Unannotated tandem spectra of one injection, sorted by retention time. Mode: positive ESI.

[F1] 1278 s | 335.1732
strong (>30%): 243.160 271.171 279.089
medium (5-30%): 213.199 215.145 223.087 277.172 281.171 317.367
weak (<5%): 192.966 205.064 291.341 305.193 307.195

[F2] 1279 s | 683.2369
strong (>30%): 194.975
medium (5-30%): 627.051 665.515
weak (<5%): 463.179 591.268 598.150 609.319 620.462 622.462 623.225 641.196 664.554 673.902 674.623

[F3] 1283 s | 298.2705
strong (>30%): 88.111 263.302 268.326 280.314 281.309
medium (5-30%): 237.222 245.294 251.297 262.226
weak (<5%): 111.144 133.111 193.237 219.126 219.963

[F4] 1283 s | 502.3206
strong (>30%): 443.247
medium (5-30%): 104.106 502.320
weak (<5%): 459.241

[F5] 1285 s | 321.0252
strong (>30%): 147.019 165.029 321.025
medium (5-30%): 175.013 241.059
weak (<5%): 119.024 129.008 135.019 143.084 223.049 239.043 254.978

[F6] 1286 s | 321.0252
strong (>30%): 146.914 241.024
medium (5-30%): 165.033 175.040 223.093 254.993 290.300
weak (<5%): 83.100 161.121 209.021 242.100 293.077 302.293

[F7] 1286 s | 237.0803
strong (>30%): 116.967 195.033
medium (5-30%): 134.977 237.080
weak (<5%): 152.987

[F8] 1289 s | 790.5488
strong (>30%): 605.606
medium (5-30%): 591.525 649.610 687.404 731.528 772.556 773.640
weak (<5%): 558.943 702.549 711.921 730.842 758.469 763.396 778.773

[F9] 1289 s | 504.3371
strong (>30%): 104.106 445.263 504.336

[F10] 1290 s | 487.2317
strong (>30%): 235.109 281.056
medium (5-30%): 431.185
weak (<5%): 217.076

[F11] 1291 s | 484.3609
strong (>30%): 104.106 105.109 484.359
medium (5-30%): 184.070
weak (<5%): 106.109 124.998 185.074 186.075

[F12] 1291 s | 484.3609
strong (>30%): 104.068 105.064 467.308
medium (5-30%): 106.133 466.509 484.366
weak (<5%): 406.229 424.181 425.282 439.373

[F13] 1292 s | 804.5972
strong (>30%): 133.084 184.070
medium (5-30%): 97.100 117.089 131.069 177.109
weak (<5%): 103.037 111.115 124.997 176.207 185.074 377.068 443.242 521.364

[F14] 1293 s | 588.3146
strong (>30%): 100.111
medium (5-30%): 98.983 156.136 229.140 230.143 261.033 283.259 284.262 377.086 433.148 444.250
weak (<5%): 102.126 104.106 109.027

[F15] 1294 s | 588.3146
strong (>30%): 433.096
medium (5-30%): 261.032 283.250 284.277 425.236 439.418 441.353 503.324 528.576 529.377 530.343 553.413 570.476 571.436

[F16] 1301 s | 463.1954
strong (>30%): 193.060 257.030 463.194
medium (5-30%): 161.034 163.050 177.065 179.044 211.070
weak (<5%): 165.065 197.055 243.015 431.169

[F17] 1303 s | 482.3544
strong (>30%): 104.106 482.353
medium (5-30%): 184.071
weak (<5%): 124.998

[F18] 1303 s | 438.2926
strong (>30%): 266.280 284.291
medium (5-30%): 364.256 420.282 438.292
weak (<5%): 155.008

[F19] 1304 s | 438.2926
strong (>30%): 420.251
medium (5-30%): 284.261 421.283
weak (<5%): 266.298 395.208

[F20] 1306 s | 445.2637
strong (>30%): 445.270
medium (5-30%): 427.284 428.207 429.143 436.719
weak (<5%): 265.327 283.331 307.213 325.203 340.996 360.159 373.317 389.331 401.284

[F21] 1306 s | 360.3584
strong (>30%): 119.084 360.358
medium (5-30%): 136.110 240.265
weak (<5%): 91.053 268.296

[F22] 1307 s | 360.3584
strong (>30%): 119.051 240.286
medium (5-30%): 136.161 268.312 300.270 342.394 343.228
weak (<5%): 91.100 231.095 242.296 250.001 325.360 330.279

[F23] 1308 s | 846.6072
strong (>30%): 661.662
medium (5-30%): 562.181 564.216 566.418 660.691 662.333 743.098 759.637 760.417 793.539 816.372 828.416 829.712 837.119

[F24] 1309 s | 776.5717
strong (>30%): 183.959 504.365 591.520 716.438 758.974
medium (5-30%): 454.496 538.372 658.532 673.372 702.375 704.775 733.663 744.468 759.673

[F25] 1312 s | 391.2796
strong (>30%): 149.025 279.092
medium (5-30%): 113.116 166.980 261.051 373.268
weak (<5%): 267.156 293.331 345.338 355.250

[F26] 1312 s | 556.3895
strong (>30%): 104.106 556.389
medium (5-30%): 184.071
weak (<5%): 229.140 283.259

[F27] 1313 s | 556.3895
strong (>30%): 229.142 283.253 497.392 538.402 539.386
medium (5-30%): 184.134 371.230 415.325 496.376 498.478 508.136 521.326 547.272 547.947

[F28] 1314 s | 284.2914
strong (>30%): 254.322 266.317 267.256
medium (5-30%): 97.115 109.125 123.133 178.231 203.014 204.197 206.248 223.941 241.073 249.191 279.145

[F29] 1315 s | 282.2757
strong (>30%): 247.244 252.303 264.195 265.226
weak (<5%): 123.123 137.084 142.138 151.092 191.173 208.220 211.209 225.178

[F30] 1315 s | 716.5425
strong (>30%): 133.084
medium (5-30%): 97.100 117.089 177.110 184.071
weak (<5%): 111.115 131.068 135.100 175.094 191.140 221.135 285.275

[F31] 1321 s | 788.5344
strong (>30%): 184.042 603.608 770.518
medium (5-30%): 458.519 464.402 504.233 589.690 597.309 685.432 703.309 728.640 729.970 772.038 779.487

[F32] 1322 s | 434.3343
strong (>30%): 184.069 320.889 321.950 322.934 323.871 324.983
medium (5-30%): 124.959 211.003 296.049 319.981 378.199 416.278 417.441 425.196

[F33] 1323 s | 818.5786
strong (>30%): 633.587
medium (5-30%): 421.315 568.697 758.459 759.736 782.474 783.453 800.600 801.552
weak (<5%): 533.362 648.676 670.885 757.493 786.439

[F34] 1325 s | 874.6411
strong (>30%): 689.631
medium (5-30%): 771.349 787.609 815.499 838.672 856.617 857.568
weak (<5%): 590.385 690.318 754.500 788.704 789.311 800.742 829.651

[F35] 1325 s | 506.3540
strong (>30%): 104.106 506.353
medium (5-30%): 181.024 184.071 240.096
weak (<5%): 124.998 365.301 447.269

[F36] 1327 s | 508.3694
strong (>30%): 104.094 367.254 421.246 490.330
medium (5-30%): 183.997 431.352 448.171 449.422 491.311
weak (<5%): 124.950 199.039 240.096 241.048 478.277

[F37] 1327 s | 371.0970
strong (>30%): 195.033 285.006 355.065
medium (5-30%): 116.966 266.995 268.946 310.993
weak (<5%): 111.043 149.043 159.012 268.974 281.047 299.058 329.002

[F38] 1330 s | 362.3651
strong (>30%): 362.364
medium (5-30%): 119.084 120.087 241.269
weak (<5%): 121.091 240.265 242.272 243.285 244.287

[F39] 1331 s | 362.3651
strong (>30%): 119.037 120.035 241.181 242.242
medium (5-30%): 121.083 240.289 244.277 344.207 345.190
weak (<5%): 246.266 330.178

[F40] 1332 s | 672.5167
strong (>30%): 133.084
medium (5-30%): 97.100 111.116 117.090 177.110
weak (<5%): 131.069 135.100 175.094 221.135 285.276 489.349

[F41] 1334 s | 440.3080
strong (>30%): 266.280 267.284 268.287 286.297 422.287
medium (5-30%): 284.291 285.294 366.262
weak (<5%): 128.069 364.256 365.260

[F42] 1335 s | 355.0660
strong (>30%): 285.006 355.065
medium (5-30%): 103.074 266.995
weak (<5%): 263.234 268.974 339.034

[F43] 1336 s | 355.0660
strong (>30%): 266.928
medium (5-30%): 103.112 285.040 337.213
weak (<5%): 175.127 268.933 336.317 339.068

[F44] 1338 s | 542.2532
strong (>30%): 97.100 111.115 185.114 283.259
medium (5-30%): 95.048 125.131 133.084 139.146 153.162 177.006 201.109 209.224 215.124 297.275

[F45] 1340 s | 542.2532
strong (>30%): 209.156 367.207 525.294
medium (5-30%): 269.128 283.190 297.176 311.109 482.397 507.450 524.606 526.001
weak (<5%): 125.099 153.135 185.192

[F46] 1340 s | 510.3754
strong (>30%): 104.106 510.375
medium (5-30%): 105.109 184.071
weak (<5%): 106.109 124.998 185.074 186.075

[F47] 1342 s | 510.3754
strong (>30%): 105.106 338.317 465.473 492.399 493.349
medium (5-30%): 106.134 184.123 283.150 323.364 356.377 429.474 434.304 450.385 451.347

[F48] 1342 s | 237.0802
strong (>30%): 116.966 195.033
medium (5-30%): 134.977 237.078
weak (<5%): 152.987

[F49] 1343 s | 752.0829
strong (>30%): 115.074 143.068
medium (5-30%): 104.106 133.084 171.063 184.070 647.041 653.483 663.382
weak (<5%): 185.076 445.260 449.232 471.272 501.327

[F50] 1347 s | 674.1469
strong (>30%): 128.069 210.146
medium (5-30%): 100.074 100.111 133.084 177.110 182.151 547.048
weak (<5%): 117.090 134.088 184.070 575.046 595.400 674.146

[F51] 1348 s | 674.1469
strong (>30%): 210.092 656.511
medium (5-30%): 657.538
weak (<5%): 459.295 460.380 595.539 615.379 655.598

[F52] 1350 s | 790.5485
strong (>30%): 605.593
medium (5-30%): 591.511 772.550 773.742 790.557
weak (<5%): 407.388 640.896 671.339 692.806 731.450

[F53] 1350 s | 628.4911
strong (>30%): 133.084
medium (5-30%): 97.100 117.089 177.109
weak (<5%): 99.115 111.115 131.068 221.136

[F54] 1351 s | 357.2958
strong (>30%): 287.003 296.291
medium (5-30%): 115.038 267.964 268.992 285.005 286.007 316.854 326.850
weak (<5%): 288.002 341.033

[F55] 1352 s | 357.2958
strong (>30%): 245.108 296.257
medium (5-30%): 115.018 133.060 227.102 267.141 269.022 313.382 325.147 339.250 340.132
weak (<5%): 113.097 299.161 315.225

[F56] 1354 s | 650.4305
strong (>30%): 183.992
medium (5-30%): 530.376 632.479 633.511
weak (<5%): 592.580

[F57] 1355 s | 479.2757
strong (>30%): 104.106 109.100 123.829 184.070 214.097 219.040 273.025 416.883

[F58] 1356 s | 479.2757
strong (>30%): 104.097 180.995 240.105 461.349 462.524
medium (5-30%): 355.267 393.997 405.250 419.302 421.724 434.519 436.359 443.336 470.414

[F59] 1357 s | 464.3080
strong (>30%): 292.296 310.306
medium (5-30%): 390.272 446.297 464.306
weak (<5%): 155.008

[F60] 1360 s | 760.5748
strong (>30%): 183.984
medium (5-30%): 281.018 505.235 547.464 575.535 606.597 742.344 743.520
weak (<5%): 281.949 283.125 313.177 504.246 506.317 700.354

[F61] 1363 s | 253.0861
strong (>30%): 108.925 116.966 168.982 195.033 229.920
medium (5-30%): 95.084 109.100 123.115 126.935 132.961 150.954 193.000 235.200 239.914

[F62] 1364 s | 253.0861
strong (>30%): 193.018 195.051 210.941 235.183
medium (5-30%): 59.090 151.185 169.015 176.953 197.126 207.153 217.116 236.150
weak (<5%): 153.100 179.190

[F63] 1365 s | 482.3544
strong (>30%): 104.106 482.354
medium (5-30%): 184.071
weak (<5%): 124.998

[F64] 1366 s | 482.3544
strong (>30%): 104.077
medium (5-30%): 421.237 423.323 439.238 464.339 465.293
weak (<5%): 184.053 283.209 405.245

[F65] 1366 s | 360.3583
strong (>30%): 119.084 360.358
medium (5-30%): 240.265
weak (<5%): 242.281

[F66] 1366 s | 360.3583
strong (>30%): 119.083 240.217
medium (5-30%): 242.261
weak (<5%): 342.349 343.268

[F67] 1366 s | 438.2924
strong (>30%): 266.280 284.291
medium (5-30%): 364.256 420.282 438.291
weak (<5%): 155.008

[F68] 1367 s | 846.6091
strong (>30%): 283.259
medium (5-30%): 133.084 184.071
weak (<5%): 231.146 373.348 661.597 759.520

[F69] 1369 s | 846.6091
strong (>30%): 283.166 661.610 829.560
medium (5-30%): 759.490 828.516
weak (<5%): 447.168 562.325 564.338 606.000 786.659 787.505 802.388 809.636 811.244

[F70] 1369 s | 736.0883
strong (>30%): 109.063 127.074 184.071
medium (5-30%): 99.043 99.079 185.074 617.031 673.056
weak (<5%): 124.998 155.068 191.139 192.142 193.145

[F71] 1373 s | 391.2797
strong (>30%): 148.935 279.078
medium (5-30%): 71.084 113.005 166.970 251.005 261.038 373.340
weak (<5%): 260.235 355.307 374.256

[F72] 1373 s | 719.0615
strong (>30%): 127.074 184.070 673.054
medium (5-30%): 99.043 99.079 109.063 155.068 617.030
weak (<5%): 173.078

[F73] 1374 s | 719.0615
strong (>30%): 673.036 701.023
medium (5-30%): 183.953
weak (<5%): 155.040 577.521 687.422 701.893

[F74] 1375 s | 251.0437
strong (>30%): 175.019 233.102
medium (5-30%): 117.060 123.132 135.087 149.071 177.133 181.084 205.254 215.219 223.202
weak (<5%): 159.092 193.142 209.021

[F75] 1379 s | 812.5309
strong (>30%): 207.946 605.689 627.574 714.650 725.568
medium (5-30%): 528.341 645.643 709.222 727.104 752.540 753.584 768.080 794.472 795.570

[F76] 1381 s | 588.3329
strong (>30%): 152.005 370.169 588.333
medium (5-30%): 219.171 241.153
weak (<5%): 425.321

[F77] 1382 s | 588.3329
strong (>30%): 370.139
medium (5-30%): 151.942 241.104 371.140 425.366 570.455
weak (<5%): 219.126 441.440 530.383 553.457 571.448

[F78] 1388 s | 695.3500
strong (>30%): 610.342
medium (5-30%): 335.295 435.414 537.485 597.857 635.415 637.374 677.289 678.449
weak (<5%): 184.098 213.049 618.831 638.324 639.881

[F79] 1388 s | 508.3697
strong (>30%): 104.055 447.265 508.369
medium (5-30%): 184.066 421.236 431.238 448.469 449.283 466.215 490.266 491.320
weak (<5%): 307.304 382.164 452.539

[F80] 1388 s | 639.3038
strong (>30%): 394.084 395.086 526.176 527.178 583.240
medium (5-30%): 147.115 148.118 337.019 338.022 339.024 393.082 470.114 471.117 582.237

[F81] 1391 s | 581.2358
strong (>30%): 525.174 581.236
medium (5-30%): 337.020 393.082 469.112 526.177
weak (<5%): 147.115 239.044 295.106 394.086 470.116

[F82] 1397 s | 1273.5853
strong (>30%): 581.265 637.340
medium (5-30%): 525.252

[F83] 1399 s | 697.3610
strong (>30%): 525.165 581.234
medium (5-30%): 393.082 637.298
weak (<5%): 317.341 337.023 455.996 492.182 539.196 542.042 582.222 638.283 648.912 659.275

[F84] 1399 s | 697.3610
strong (>30%): 637.590 679.655 683.074 689.067
medium (5-30%): 544.728 573.664 599.523 652.741 654.651 659.346 665.643 678.431

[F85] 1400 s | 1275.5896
strong (>30%): 581.295 637.277 638.335 639.314
medium (5-30%): 525.283 526.283 527.231 582.342 583.282
weak (<5%): 469.206 640.185

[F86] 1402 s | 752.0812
strong (>30%): 115.074 143.068
medium (5-30%): 114.090 171.063 304.259 647.036
weak (<5%): 111.043 125.058 222.183 469.088 526.154 581.224

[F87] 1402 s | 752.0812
strong (>30%): 735.002
medium (5-30%): 170.996 233.131 299.797 304.289 364.306 392.304 532.168 577.934 693.178 697.283
weak (<5%): 180.168 309.186 459.374

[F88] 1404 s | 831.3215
strong (>30%): 581.283 801.926 812.650
medium (5-30%): 184.010 693.818 813.682

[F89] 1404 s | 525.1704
strong (>30%): 239.044 469.113 525.174
medium (5-30%): 141.069 159.079 169.074 227.044 240.048 283.107 295.107 337.020 393.083 413.051 470.116

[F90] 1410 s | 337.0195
strong (>30%): 140.984 162.973 174.940 239.024 307.053
medium (5-30%): 151.020 159.068 181.026 211.121 221.026 227.058 254.989 257.082 318.916

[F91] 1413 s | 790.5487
strong (>30%): 184.070
medium (5-30%): 185.073 224.142 272.188 295.804 326.312 332.256 371.154 474.438 525.156 526.160 582.228 618.799

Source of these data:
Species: Homo sapiens
Instrument: LTQ Orbitrap Velos
Preparation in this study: MPLEx chloroform/methanol extraction of cell monolayers; lipid (organic) phase analysed by LC-MS/MS on an LTQ Orbitrap Velos, positive mode, C18 (HSST3) column.
This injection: method: lipidomics LC-MS/MS, positive mode, C18 column, LTQ Orbitrap Velos; extract: MPLEx chloroform/methanol, organic phase (lipids); treatment: mock infection; material: cultured lung cells, lipid extract; strain: Calu-3; time: 48 h
Study: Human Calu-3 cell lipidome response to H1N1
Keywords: omics, lipidomics, H7N9
Repository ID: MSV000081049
